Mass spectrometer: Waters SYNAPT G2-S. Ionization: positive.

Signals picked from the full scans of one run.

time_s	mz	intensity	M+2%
179	425.140	1.1e3	-
179	133.101	1.1e3	-
179	166.085	1.0e3	-
179	453.207	9.3e2	-
179	151.112	7.8e2	-
179	109.101	5.2e2	-
179	421.107	4.2e2	-
179	405.111	4.0e2	-
183	151.075	2.7e3	-
183	207.100	1.9e3	-
183	209.079	1.7e3	-
183	367.135	1.4e3	-
183	123.080	1.3e3	-
183	265.104	1.2e3	-
183	221.117	4.5e2	-
187	141.958	2.6e4	-
187	113.964	1.8e4	-
187	246.861	4.0e3	-
187	137.987	3.3e3	-
187	139.988	2.8e3	-
187	125.986	2.5e3	-
187	160.964	2.0e3	-
187	110.009	1.8e3	-
187	116.975	1.6e3	-
187	115.964	1.6e3	-
187	100.956	1.4e3	-
187	291.131	1.3e3	-
187	143.959	1.3e3	-
187	139.963	1.3e3	-
187	140.962	1.1e3	-
187	111.968	9.7e2	-
187	287.201	8.4e2	-
187	100.932	7.5e2	-
187	145.954	5.1e2	-
187	140.994	4.8e2	-
192	191.070	8.4e3	-
192	269.149	1.7e3	-
192	265.143	1.6e3	-
192	107.049	1.0e3	-
192	369.149	7.3e2	-
